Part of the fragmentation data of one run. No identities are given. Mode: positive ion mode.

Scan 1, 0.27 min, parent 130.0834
#Ion m/z,INTENSITY %
84.038,1
84.076,32
85.079,2
86.093,1
130.083,100

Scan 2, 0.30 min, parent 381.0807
#Ion m/z,INTENSITY %
84.042,2
116.067,13
117.070,2
144.070,1
148.059,3
168.103,1
189.059,2
201.013,4
203.017,1
219.023,2
233.062,1
255.093,2
258.053,2
262.113,2
267.003,3
283.071,2
379.144,5
381.080,100

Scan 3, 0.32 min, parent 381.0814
#Ion m/z,INTENSITY %
83.045,2
105.014,2
116.068,14
118.084,2
190.107,2
191.077,2
209.044,2
218.143,3
233.055,2
249.053,3
250.073,2
285.016,3
285.114,3
289.073,2
311.063,2
379.070,3
379.148,3
381.081,100

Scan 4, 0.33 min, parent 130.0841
#Ion m/z,INTENSITY %
84.021,1
84.040,7
84.076,21
85.080,2
102.052,2
106.005,2
128.041,1
130.084,100

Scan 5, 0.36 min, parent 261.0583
#Ion m/z,INTENSITY %
81.032,9
97.020,9
109.025,10
127.039,9
130.084,10
136.074,13
145.030,10
155.037,11
159.999,11
180.949,13
190.007,15
196.065,12
206.979,14
209.034,11
220.083,14
235.008,10
246.066,14
261.059,100

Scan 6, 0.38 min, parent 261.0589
#Ion m/z,INTENSITY %
116.073,10
126.967,10
126.988,12
130.073,11
145.047,7
151.939,8
157.082,10
158.075,10
175.024,9
217.038,6
243.049,8
244.040,8
246.921,9
259.266,7
261.059,100

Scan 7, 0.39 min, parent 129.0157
#Ion m/z,INTENSITY %
82.065,26
84.043,85
84.077,100
95.994,27
100.070,35
100.992,18
106.963,16
107.031,29
112.006,22
119.051,31
129.017,61

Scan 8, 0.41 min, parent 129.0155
#Ion m/z,INTENSITY %
82.023,29
84.036,40
84.077,100
85.061,31
86.999,16
111.041,25
118.033,20
120.023,27
129.015,25

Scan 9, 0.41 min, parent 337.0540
#Ion m/z,INTENSITY %
99.042,14
119.076,12
127.015,14
161.960,11
182.979,12
203.060,16
204.985,14
205.006,11
226.033,14
233.025,12
242.966,13
261.033,18
262.048,11
273.059,14
276.135,16
319.046,14
335.109,14
337.057,100

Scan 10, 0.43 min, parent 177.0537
#Ion m/z,INTENSITY %
88.073,31
89.036,11
98.996,28
115.066,18
117.030,25
132.941,22
140.008,20
142.029,28
145.029,100
148.046,17
149.047,17
150.989,29
158.043,21
159.012,21
163.042,16

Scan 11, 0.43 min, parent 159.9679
#Ion m/z,INTENSITY %
98.983,100
118.922,60
120.986,71
124.941,38
130.964,52
133.019,52
137.037,60

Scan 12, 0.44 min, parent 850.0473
#Ion m/z,INTENSITY %
91.050,7
166.023,8
212.915,7
227.932,6
247.932,5
411.940,8
451.966,7
468.989,6
475.906,6
521.976,7
572.839,9
585.985,6
675.968,8
729.056,7
808.004,100
809.006,28
809.999,6
850.040,32

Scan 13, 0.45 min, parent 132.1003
#Ion m/z,INTENSITY %
85.061,7
85.079,7
86.091,100
113.961,7
118.050,9
132.103,38

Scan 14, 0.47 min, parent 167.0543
#Ion m/z,INTENSITY %
75.029,10
84.956,16
93.034,10
103.036,12
108.078,10
111.017,14
117.059,10
120.080,42
121.033,12
121.056,7
135.035,14
143.993,10
148.063,9
149.046,29
150.089,100
151.020,13
151.098,11
167.052,60

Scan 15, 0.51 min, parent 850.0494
#Ion m/z,INTENSITY %
232.910,5
243.942,6
245.013,6
245.939,7
289.085,5
353.021,7
367.119,6
380.111,5
421.893,5
451.980,5
543.960,12
547.944,6
656.695,5
741.153,5
789.968,5
808.005,100
808.993,20
809.141,5

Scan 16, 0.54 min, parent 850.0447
#Ion m/z,INTENSITY %
175.082,8
246.923,11
271.933,8
287.997,8
335.956,13
337.044,9
411.940,11
435.069,12
543.934,9
563.971,14
640.418,10
675.986,11
695.996,11
807.931,17
808.007,100
808.068,10
809.011,16
850.046,14

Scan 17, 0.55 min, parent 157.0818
#Ion m/z,INTENSITY %
84.073,8
112.062,11
139.074,6
157.082,100

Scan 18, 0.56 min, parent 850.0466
#Ion m/z,INTENSITY %
133.064,9
151.041,10
156.953,8
245.937,10
246.926,6
266.928,5
316.907,7
330.864,12
346.963,6
353.079,6
380.928,6
435.953,5
442.986,6
452.963,6
675.999,7
808.006,100
809.017,16
850.040,23

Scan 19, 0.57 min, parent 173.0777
#Ion m/z,INTENSITY %
84.954,18
98.977,11
101.022,11
120.976,12
125.981,5
129.014,10
129.048,12
145.000,10
170.996,8
173.079,100

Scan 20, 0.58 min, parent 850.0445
#Ion m/z,INTENSITY %
247.929,8
256.972,7
266.986,7
319.928,9
339.926,6
357.949,10
451.937,6
467.342,6
471.966,6
523.951,7
543.978,7
622.052,7
648.680,7
675.988,15
754.062,8
808.006,100
809.009,11
810.022,11

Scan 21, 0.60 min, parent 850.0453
#Ion m/z,INTENSITY %
136.059,8
227.904,9
249.026,9
256.972,15
299.926,8
330.968,13
348.975,8
410.982,8
422.864,8
471.972,9
512.058,8
551.075,9
617.540,10
796.329,8
807.283,10
807.996,100
809.005,26
850.036,27

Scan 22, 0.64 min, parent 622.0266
#Ion m/z,INTENSITY %
166.091,12
181.053,9
264.923,7
267.945,8
287.146,7
291.990,12
311.945,6
352.999,10
353.179,7
354.947,7
409.091,16
420.098,7
429.101,7
456.000,7
501.134,10
529.070,7
539.981,7
622.025,100

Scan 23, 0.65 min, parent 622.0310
#Ion m/z,INTENSITY %
152.054,9
163.043,9
249.929,12
250.912,11
266.936,9
285.948,11
297.066,9
305.044,7
311.122,12
354.959,9
365.021,7
380.084,8
407.851,9
420.106,7
476.014,11
526.056,10
558.006,10
622.033,100

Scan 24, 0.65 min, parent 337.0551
#Ion m/z,INTENSITY %
86.068,6
105.028,4
123.041,7
129.053,5
134.038,5
141.007,6
178.051,10
187.020,8
195.175,4
206.985,5
207.051,6
247.061,5
273.006,5
292.087,4
293.055,8
309.142,5
319.045,5
337.056,100

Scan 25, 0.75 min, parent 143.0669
#Ion m/z,INTENSITY %
85.071,69
90.943,36
96.044,43
108.954,45
120.976,34
126.059,38
143.067,100

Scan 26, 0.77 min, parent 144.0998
#Ion m/z,INTENSITY %
84.954,18
92.007,10
99.041,13
136.929,6
144.100,100

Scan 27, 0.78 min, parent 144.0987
#Ion m/z,INTENSITY %
113.055,8
119.950,13
120.111,10
122.011,5
144.101,100

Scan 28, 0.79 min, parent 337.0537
#Ion m/z,INTENSITY %
123.941,8
133.058,7
163.029,7
182.026,6
184.956,9
214.130,10
215.017,8
227.968,5
246.895,5
251.043,9
301.125,6
306.988,4
310.087,7
315.030,10
319.050,6
335.124,8
337.054,100

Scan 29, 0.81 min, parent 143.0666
#Ion m/z,INTENSITY %
83.080,30
84.036,25
108.955,26
113.963,29
125.055,37
125.093,25
128.020,39
131.032,26
131.052,29
131.978,29
143.066,100

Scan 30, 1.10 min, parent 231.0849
#Ion m/z,INTENSITY %
105.033,6
109.022,7
130.047,9
161.008,7
170.118,9
183.043,13
186.028,6
186.964,7
212.950,15
213.186,9
231.082,100

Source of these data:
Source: Citrus sinensis
MS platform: maXis 4G
Run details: material: leaf; extract: ethanol (100%)
Data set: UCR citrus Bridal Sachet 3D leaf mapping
